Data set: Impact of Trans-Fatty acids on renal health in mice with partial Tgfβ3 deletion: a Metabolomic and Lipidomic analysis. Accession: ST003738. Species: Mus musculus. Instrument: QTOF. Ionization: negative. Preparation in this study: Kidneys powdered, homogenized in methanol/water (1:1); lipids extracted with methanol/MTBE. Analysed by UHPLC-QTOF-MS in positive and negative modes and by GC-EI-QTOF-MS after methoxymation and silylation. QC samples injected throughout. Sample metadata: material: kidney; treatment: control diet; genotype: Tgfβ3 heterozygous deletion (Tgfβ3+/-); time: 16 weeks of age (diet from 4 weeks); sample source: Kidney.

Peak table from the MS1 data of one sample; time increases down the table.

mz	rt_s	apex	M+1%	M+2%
211.001	52	2.6e3	-	-
171.102	52	2.6e3	-	-
391.211	52	2.4e3	-	-
365.197	52	2.2e3	-	-
443.229	52	2.0e3	-	-
369.228	52	2.0e3	-	-
550.276	52	2.0e3	-	-
452.049	52	2.0e3	-	-
433.199	52	2.0e3	-	-
449.275	52	1.9e3	-	-
244.960	52	1.9e3	-	-
504.021	52	1.8e3	-	-
466.065	52	1.8e3	-	-
194.946	52	1.7e3	-	-
214.890	52	1.6e3	-	-
269.133	52	1.6e3	-	-
516.238	52	1.6e3	-	-
514.283	52	1.5e3	-	-
429.211	52	1.4e3	-	-
111.988	52	1.4e3	-	-
431.184	52	1.4e3	-	-
181.123	52	1.4e3	-	-
221.118	52	1.2e3	-	-
389.194	52	1.2e3	-	-
165.040	52	1.2e3	-	-
601.997	52	1.1e3	-	-
393.226	52	1.1e3	-	-
134.865	53	4.7e3	-	-
227.129	53	3.8e3	-	-
213.055	53	3.6e3	-	-
492.236	53	1.9e3	-	-
209.085	53	1.8e3	-	-
209.117	53	1.8e3	-	-
515.263	53	1.7e3	-	-
263.128	53	1.5e3	-	-
167.107	53	1.5e3	-	-
176.936	53	1.4e3	-	-
382.850	53	1.4e3	-	-
131.907	53	1.3e3	-	-
455.098	53	1.2e3	-	-
490.219	53	1.2e3	-	-
137.025	53	1.1e3	-	-
251.096	54	4.0e3	-	-
230.986	54	3.5e3	-	-
169.087	54	3.1e3	-	-
596.320	54	2.5e3	-	-
508.269	54	2.2e3	-	-
441.225	54	2.1e3	-	-
341.840	54	2.0e3	-	-
214.860	54	1.9e3	-	-
463.212	54	1.9e3	-	-
588.292	54	1.8e3	-	-
197.118	54	1.8e3	-	-
257.880	54	1.8e3	-	-
195.102	54	1.7e3	-	-
461.223	54	1.7e3	-	-
282.065	54	1.5e3	-	-
239.127	54	1.4e3	-	-
469.240	54	1.4e3	-	-
554.252	54	1.3e3	-	-
537.246	54	1.3e3	-	-
530.254	54	1.3e3	-	-
648.296	54	1.3e3	-	-
553.338	54	1.3e3	-	-
141.092	54	1.2e3	-	-
178.974	54	1.2e3	-	-
216.928	55	2.8e3	-	-
275.889	55	2.8e3	-	-
125.097	55	2.6e3	-	-
453.262	55	2.4e3	-	-
1031.986	55	2.0e3	-	-
262.881	55	1.9e3	-	-
383.243	55	1.5e3	-	-
212.934	55	1.4e3	-	-
360.858	55	1.3e3	-	-
417.209	55	1.3e3	-	-
208.962	55	1.2e3	-	-
261.873	56	5.4e3	-	-
230.855	56	4.1e3	-	-
330.979	56	3.9e3	-	-
280.983	56	3.5e3	-	-
244.871	56	3.1e3	-	-
163.897	56	2.7e3	-	-
463.292	56	2.6e3	34	-
208.075	56	2.2e3	-	-
300.129	56	1.6e3	-	-
427.228	56	1.5e3	-	-
387.118	56	1.4e3	-	-
234.915	56	1.4e3	-	-
255.908	56	1.3e3	-	-
98.973	56	1.2e3	-	-
247.858	57	3.1e3	-	-
136.910	57	3.0e3	-	-
346.056	57	2.7e3	-	-
165.913	57	2.4e3	-	-
280.061	57	2.2e3	-	-
298.150	57	1.6e3	-	-
500.242	57	1.5e3	-	-
307.192	57	1.4e3	-	-
346.170	57	1.3e3	-	-
